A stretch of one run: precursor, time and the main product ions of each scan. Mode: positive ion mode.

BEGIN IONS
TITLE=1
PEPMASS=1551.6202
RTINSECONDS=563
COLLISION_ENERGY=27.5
125.0001 34
146.9822 46
184.0739 999
185.0775 70
575.5101 23
597.4872 71
598.4952 18
623.5002 23
721.4778 29
722.4857 11
747.5034 14
780.5513 32
784.5933 15
785.5969 18
END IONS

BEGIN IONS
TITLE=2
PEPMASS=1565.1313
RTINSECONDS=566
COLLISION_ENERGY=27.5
109.1010 23
146.9822 999
184.0739 721
188.0091 36
198.0891 93
465.2424 57
575.5060 225
576.5049 109
597.4871 708
598.4908 392
598.5797 39
601.5186 168
602.5212 100
621.4878 30
623.5028 742
624.5073 411
721.4816 335
722.4828 229
723.4863 24
747.4935 285
748.4987 182
780.5550 316
781.5579 213
806.5670 267
807.5725 199
821.2575 26
905.4021 25
933.0464 24
END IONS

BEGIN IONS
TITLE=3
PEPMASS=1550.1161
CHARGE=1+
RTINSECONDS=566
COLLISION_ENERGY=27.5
125.0003 30
146.9820 21
184.0739 999
185.0775 65
597.4893 33
598.4966 12
623.5084 10
721.4890 18
780.5549 19
784.5966 25
785.5944 16
806.5703 11
962.0129 11
END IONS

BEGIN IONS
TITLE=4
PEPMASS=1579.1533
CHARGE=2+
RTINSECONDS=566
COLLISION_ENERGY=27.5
216.8519 116
263.6654 105
278.6830 133
597.4863 588
598.4982 190
601.5262 439
611.1427 129
623.5015 999
624.5057 633
625.5175 214
647.5007 199
721.4836 515
722.4785 194
732.0991 143
747.4973 736
748.5070 350
749.5016 195
780.5558 698
781.5609 401
806.5644 961
807.5739 528
808.5812 216
2891.0283 185
END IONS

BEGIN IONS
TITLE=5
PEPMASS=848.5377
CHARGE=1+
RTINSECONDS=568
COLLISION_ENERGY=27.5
86.0968 348
91.9483 93
91.9542 121
146.9823 999
162.9563 120
184.0738 592
185.0772 70
465.2402 61
524.9236 57
575.5063 267
597.4877 848
721.4822 268
780.5500 240
END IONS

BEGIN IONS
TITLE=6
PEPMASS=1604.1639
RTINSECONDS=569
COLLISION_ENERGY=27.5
125.0001 26
146.9823 139
163.4866 19
184.0739 999
198.0897 36
203.0096 20
328.5901 27
339.1286 24
375.9358 27
419.0233 29
583.4821 27
592.5324 43
597.4923 35
623.5079 86
636.5251 28
647.5092 54
648.5043 44
747.5061 31
END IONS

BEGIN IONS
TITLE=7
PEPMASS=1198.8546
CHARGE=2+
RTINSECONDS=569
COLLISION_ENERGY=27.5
178.8846 182
184.0739 447
207.7346 200
261.1213 206
262.8999 199
324.0005 188
537.7950 214
597.4938 430
598.4840 220
623.5002 999
624.5078 471
647.5045 542
648.5067 417
649.5145 319
650.5167 281
712.5676 240
716.5256 291
721.4833 458
747.4990 574
748.5009 258
771.5013 328
780.5543 409
806.5665 707
807.5802 424
826.2042 272
830.5635 333
967.0085 326
1124.4565 267
END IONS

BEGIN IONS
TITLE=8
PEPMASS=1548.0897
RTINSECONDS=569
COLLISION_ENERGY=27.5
125.0001 40
131.6097 21
146.9824 211
183.2832 25
184.0740 999
185.0780 34
186.4436 31
191.1868 29
198.0894 44
199.6680 30
206.0560 27
236.4366 32
297.9013 36
345.1490 38
373.8510 35
556.1525 37
592.5336 78
592.7973 46
597.4888 101
598.4959 56
716.5245 65
775.5974 67
918.3275 46
1143.7059 46
END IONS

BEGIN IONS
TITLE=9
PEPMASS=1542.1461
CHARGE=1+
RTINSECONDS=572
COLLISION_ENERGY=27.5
124.9999 37
133.6362 10
184.0739 999
185.0772 27
198.0908 14
319.4088 11
328.0807 10
642.0745 10
758.5718 21
784.5840 10
937.4054 10
END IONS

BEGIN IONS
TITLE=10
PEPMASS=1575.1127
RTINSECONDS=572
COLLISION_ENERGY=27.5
124.9998 28
146.9817 50
168.2431 11
184.0739 999
185.0774 44
198.0898 21
216.7864 10
307.2489 15
592.5336 21
647.5029 40
648.5099 21
808.5829 28
809.5929 17
END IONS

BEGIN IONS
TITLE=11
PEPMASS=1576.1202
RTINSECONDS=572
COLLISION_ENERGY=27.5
125.0000 31
146.9821 32
151.2951 11
163.6656 12
173.3477 10
184.0739 999
185.0774 59
198.0894 16
225.7325 13
255.3061 16
464.6937 14
488.8614 17
592.5335 18
597.4935 19
647.5033 41
648.5100 20
664.4562 18
775.6030 23
END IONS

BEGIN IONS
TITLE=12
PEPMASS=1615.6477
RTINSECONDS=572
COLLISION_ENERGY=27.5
125.0002 28
146.9823 16
184.0740 999
198.0898 24
623.5072 13
624.5101 11
647.5010 18
648.5082 17
808.5907 43
END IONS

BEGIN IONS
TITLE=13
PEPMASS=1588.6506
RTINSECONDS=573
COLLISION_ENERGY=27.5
116.2205 11
125.0002 26
146.9822 93
152.4792 11
170.2773 11
184.0739 999
185.0768 50
198.0892 44
372.8651 14
445.5678 17
478.3332 23
511.3932 29
552.3467 36
575.5048 30
592.5376 23
597.4894 91
623.5046 29
625.5154 23
647.5013 165
679.7317 24
721.4858 49
771.4942 86
772.4957 31
780.5569 29
830.5647 40
1026.0852 21
END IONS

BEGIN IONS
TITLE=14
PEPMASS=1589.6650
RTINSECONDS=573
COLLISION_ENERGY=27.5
124.9997 22
139.6073 11
146.9825 72
184.0738 999
184.0981 16
185.0772 54
186.0783 17
198.0902 51
242.3195 16
248.7521 13
303.1239 16
358.7508 15
511.3971 16
597.4930 23
598.4899 27
626.5304 18
647.5007 75
648.5146 46
662.1839 19
721.4774 20
780.5570 22
1015.7034 21
END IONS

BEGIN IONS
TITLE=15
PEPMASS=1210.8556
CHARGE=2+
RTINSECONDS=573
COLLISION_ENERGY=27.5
171.2524 506
184.0726 633
364.4407 642
596.5706 697
623.4968 859
634.0978 817
1132.7043 999
END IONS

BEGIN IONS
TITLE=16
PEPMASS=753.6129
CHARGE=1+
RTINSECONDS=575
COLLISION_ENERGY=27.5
86.0967 35
125.0003 13
184.0740 999
END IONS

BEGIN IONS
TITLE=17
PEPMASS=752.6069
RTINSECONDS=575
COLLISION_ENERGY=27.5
86.0966 37
184.0740 999
END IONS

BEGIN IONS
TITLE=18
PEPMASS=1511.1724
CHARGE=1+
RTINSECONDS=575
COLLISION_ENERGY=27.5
125.0005 29
184.0739 999
185.0773 12
198.0892 16
753.6167 19
758.5745 22
END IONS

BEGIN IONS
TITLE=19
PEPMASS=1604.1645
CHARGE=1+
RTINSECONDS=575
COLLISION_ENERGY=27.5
125.0000 29
184.0739 999
185.0776 58
198.0901 16
245.0003 11
271.5321 10
306.2808 13
490.0508 12
496.4941 12
575.5082 70
576.5078 78
577.5143 32
808.5919 12
982.0704 12
END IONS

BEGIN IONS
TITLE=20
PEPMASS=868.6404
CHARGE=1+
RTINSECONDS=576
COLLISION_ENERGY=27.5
86.0967 46
91.9516 155
184.0740 999
300.0068 19
301.2905 19
309.2808 29
410.6870 19
607.4429 20
629.0946 20
808.3251 18
END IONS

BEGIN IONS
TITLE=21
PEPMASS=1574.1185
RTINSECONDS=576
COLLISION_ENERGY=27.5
123.4593 10
125.0001 37
147.3894 12
184.0739 999
185.0780 19
230.5197 12
263.7719 14
329.0821 14
334.0361 17
384.3672 16
526.3300 18
565.8027 18
808.5959 27
1289.3032 20
END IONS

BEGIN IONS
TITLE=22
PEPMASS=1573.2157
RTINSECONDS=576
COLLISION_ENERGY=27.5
110.6751 24
119.9255 22
124.9999 32
147.2528 27
152.6094 30
184.0740 999
185.0769 104
192.2751 35
547.1204 47
618.5562 49
698.8828 46
END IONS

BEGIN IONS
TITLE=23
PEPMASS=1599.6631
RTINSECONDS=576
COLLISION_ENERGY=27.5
125.0002 29
128.7995 18
154.0762 20
175.7955 23
176.4965 20
184.0739 999
185.0753 25
198.0892 35
200.6125 22
253.9096 31
255.3903 24
347.2430 30
510.9061 32
557.4326 30
749.6481 35
953.0759 38
1153.6021 38
1387.9037 37
1532.6895 48
END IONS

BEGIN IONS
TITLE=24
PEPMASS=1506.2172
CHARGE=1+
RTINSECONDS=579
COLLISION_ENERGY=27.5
104.1071 11
125.0001 27
184.0739 999
198.0892 16
753.6150 46
END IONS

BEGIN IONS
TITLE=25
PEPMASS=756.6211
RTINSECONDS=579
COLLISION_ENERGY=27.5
86.0967 44
87.1001 11
91.9513 35
104.1071 11
125.0003 10
184.0739 999
185.0775 329
186.0785 271
187.0817 32
END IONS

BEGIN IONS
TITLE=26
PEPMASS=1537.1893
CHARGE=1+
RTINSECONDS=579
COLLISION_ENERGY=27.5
125.0002 28
184.0739 999
185.0775 10
198.0895 16
753.6188 19
784.5867 23
END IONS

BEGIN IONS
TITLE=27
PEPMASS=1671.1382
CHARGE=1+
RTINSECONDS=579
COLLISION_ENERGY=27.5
125.0002 35
184.0739 999
185.0773 12
784.5873 28
END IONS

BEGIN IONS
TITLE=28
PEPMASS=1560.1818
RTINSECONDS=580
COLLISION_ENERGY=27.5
125.0003 24
184.0740 999
185.0771 12
198.0894 13
752.6178 13
808.5938 20
END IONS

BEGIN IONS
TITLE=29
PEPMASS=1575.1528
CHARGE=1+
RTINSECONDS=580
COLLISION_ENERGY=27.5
125.0001 30
184.0739 999
185.0772 52
198.0897 14
809.5900 11
END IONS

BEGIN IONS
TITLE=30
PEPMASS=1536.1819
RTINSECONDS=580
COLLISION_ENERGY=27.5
125.0003 31
137.6818 10
184.0739 999
185.0777 16
198.0893 21
1092.8080 11
1122.9692 11
1374.8450 13
1451.2490 11
END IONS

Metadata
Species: Mus musculus
MS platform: Thermo Q Exactive Orbitrap
Medium: high-fat diet
Treatment: vehicle
Material: blood plasma
Run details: sample source: Plasma; chromatography: Reversed phase; Thermo Acclaim C30 (150 x 2.1mm,3um); diet: HFD
Study: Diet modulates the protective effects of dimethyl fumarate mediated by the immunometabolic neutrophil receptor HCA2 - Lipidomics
